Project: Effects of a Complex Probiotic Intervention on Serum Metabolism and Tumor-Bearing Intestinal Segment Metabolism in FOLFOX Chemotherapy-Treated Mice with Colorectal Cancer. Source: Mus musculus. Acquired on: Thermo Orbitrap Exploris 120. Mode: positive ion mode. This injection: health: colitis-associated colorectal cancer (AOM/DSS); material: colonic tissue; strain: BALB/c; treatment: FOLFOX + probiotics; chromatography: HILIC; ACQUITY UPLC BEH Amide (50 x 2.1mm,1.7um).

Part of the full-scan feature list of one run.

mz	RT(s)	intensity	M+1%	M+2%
745.093	66	3.0e5	-	-
226.080	66	2.6e5	-	-
722.016	66	1.8e5	-	-
204.086	67	1.4e6	9	-
236.113	67	1.3e6	10	-
288.289	67	7.0e5	21	-
739.101	67	6.1e5	-	-
222.097	67	5.9e5	-	-
737.104	67	2.9e5	-	-
739.988	67	1.9e5	-	-
340.047	67	2.8e6	-	-
177.043	67	2.3e6	-	-
179.040	67	2.1e6	-	-
283.050	67	1.4e6	-	-
245.076	67	1.2e6	11	-
446.053	67	9.9e5	-	-
444.056	67	8.3e5	25	-
289.041	67	5.1e5	-	-
186.076	67	4.7e5	-	-
262.103	67	3.4e5	-	-
442.059	67	2.6e5	-	-
344.041	67	2.5e5	-	-
230.046	67	2.1e5	-	-
315.106	67	1.9e5	-	-
675.093	67	1.8e5	-	-
285.047	68	2.3e6	-	-
707.076	68	2.0e6	7	-
336.053	68	1.9e6	-	-
287.044	68	1.4e6	-	-
113.034	68	1.3e6	-	-
342.044	68	1.2e6	-	-
721.055	68	1.2e6	-	-
79.230	68	9.2e5	-	-
499.057	68	8.0e5	-	-
79.008	68	8.0e5	-	-
79.452	68	7.3e5	-	-
554.057	68	7.0e5	-	-
660.063	68	6.5e5	-	-
181.037	68	6.4e5	-	-
497.060	68	6.3e5	-	-
501.054	68	6.1e5	-	-
448.050	68	5.6e5	-	-
605.063	68	5.3e5	56	96
662.060	68	4.4e5	-	-
79.674	68	3.9e5	-	-
78.786	68	3.9e5	-	-
550.063	68	3.6e5	-	-
871.078	68	3.5e5	-	-
656.069	68	3.4e5	-	-
503.051	68	3.1e5	-	-
389.056	68	2.7e5	-	-
395.047	68	2.5e5	-	-
870.079	68	2.4e5	-	-
495.063	68	2.3e5	-	-
154.061	68	2.2e5	-	-
232.044	68	2.1e5	-	-
674.095	68	1.8e5	-	-
552.060	69	9.6e5	-	-
553.058	69	8.1e5	-	-
658.066	69	6.4e5	-	-
551.061	69	6.0e5	-	-
872.076	69	5.9e5	-	-
391.053	69	5.8e5	-	-
393.050	69	5.4e5	-	-
555.055	69	4.3e5	-	-
556.054	69	3.3e5	-	-
603.065	69	2.7e5	63	-
609.057	69	2.7e5	-	-
723.052	69	2.6e5	-	-
664.057	69	2.4e5	-	-
286.103	69	3.1e5	-	-
210.134	71	1.2e6	-	-
257.113	71	4.6e5	-	-
184.112	72	4.3e5	-	-
1196.086	73	9.2e5	-	-
1190.094	73	5.2e5	-	-
244.079	73	4.5e5	-	-
168.051	73	3.2e5	-	-
361.991	73	2.9e5	-	-
490.388	73	2.1e5	-	-
820.525	73	2.0e5	-	-
438.379	73	1.9e5	-	-
1192.092	73	9.0e5	-	-
1194.089	73	8.5e5	-	-
1198.082	73	5.6e5	-	-
154.073	73	5.3e5	-	-
200.078	73	4.8e5	-	-
442.389	73	4.4e5	-	-
218.081	73	3.3e5	-	-
1188.096	73	3.0e5	-	-
160.061	73	2.6e5	-	-
251.101	73	2.5e5	-	-
798.540	73	2.5e5	-	-
821.070	73	2.4e5	-	-
848.555	73	2.2e5	61	-
796.620	73	2.1e5	-	-
817.075	73	2.1e5	-	-
173.085	73	2.0e5	-	-
505.037	73	2.0e5	-	-
452.394	73	1.9e5	-	-
377.966	73	1.9e5	-	-
823.067	73	1.9e5	-	-
380.117	73	1.8e5	-	-
511.455	73	1.8e5	-	-
115.063	74	5.4e5	-	-
196.984	74	4.7e5	-	-
110.035	74	4.2e5	-	-
181.009	74	4.0e5	-	-
227.125	74	3.8e5	-	-
178.072	74	3.5e5	-	-
183.101	74	2.2e5	-	-
212.958	74	2.1e5	-	-
409.123	74	2.1e5	-	-
175.999	74	2.1e5	-	-
119.035	75	1.6e6	9	-
311.040	75	7.3e5	-	-
227.970	75	5.5e5	-	-
211.996	75	2.8e5	-	-
348.035	75	2.4e5	-	-
160.024	75	2.3e5	-	-
404.142	75	2.1e6	18	-
652.337	75	2.3e5	-	-
1197.081	75	2.0e5	-	-
243.944	76	2.9e5	-	-
128.143	76	2.4e5	-	-
1195.086	76	1.9e5	-	-
137.040	77	2.5e6	-	-
180.032	81	1.9e6	-	-
337.237	81	2.7e5	-	-
301.216	81	2.4e5	-	-
319.226	81	2.3e5	-	-
258.108	81	8.1e5	24	-
733.996	81	7.6e5	-	-
731.999	81	6.7e5	-	-
735.993	81	6.5e5	-	-
741.099	81	6.0e5	-	-
739.101	81	5.3e5	-	-
743.095	81	5.3e5	-	-
508.436	81	4.7e5	30	-
220.096	81	4.3e5	-	-
718.022	81	4.0e5	-	-
737.990	81	3.8e5	-	-
716.024	81	3.8e5	-	-
394.147	81	3.6e5	-	-
510.451	81	3.5e5	-	-
720.019	81	3.2e5	-	-
745.092	81	3.0e5	-	-
730.002	81	3.0e5	-	-
251.108	81	2.7e5	-	-
737.103	81	2.3e5	-	-
722.016	81	1.9e5	-	-
739.987	81	1.9e5	-	-
482.421	82	2.5e6	32	-
279.170	82	2.3e6	18	-
504.404	82	1.1e6	30	-
295.066	82	8.2e5	-	-
752.558	82	6.6e5	-	-
256.069	82	6.3e5	-	-
466.389	82	5.8e5	35	-
218.113	82	5.0e5	-	-
832.583	82	4.9e5	54	-
240.095	82	4.4e5	-	-
484.437	82	4.2e5	47	-
248.124	82	4.0e5	-	-
554.287	82	3.9e5	-	-
241.129	82	3.5e5	-	-
222.097	82	2.9e5	-	-
183.101	82	2.6e5	-	-
726.537	82	2.6e5	-	-
235.107	82	2.5e5	-	-
488.373	82	2.4e5	-	-
286.080	82	2.2e5	-	-
377.230	82	2.1e5	-	-
442.224	82	2.0e5	-	-
393.205	82	1.9e5	-	-
184.144	82	1.9e5	-	-
420.241	83	6.7e5	24	-
196.983	83	4.0e5	-	-
181.009	83	3.6e5	-	-
502.389	83	2.6e5	-	-
506.420	83	2.5e5	-	-
652.337	83	2.3e6	38	11
674.319	83	4.8e5	36	-
343.295	83	4.1e5	-	-
341.243	83	2.5e5	-	-
690.293	83	2.0e5	-	-
516.299	84	1.7e6	27	-
538.281	84	1.6e6	31	-
554.255	84	1.4e6	29	14
258.145	84	1.3e6	13	-
561.356	84	1.2e6	39	-
480.277	84	1.2e6	35	-
498.288	84	9.0e5	31	-
576.237	84	3.8e5	30	-
583.338	84	2.8e5	-	-
599.312	84	2.7e5	-	-
560.262	84	2.7e5	-	-
170.092	84	2.1e5	-	-
592.211	84	2.0e5	-	-
128.143	85	7.5e5	-	-
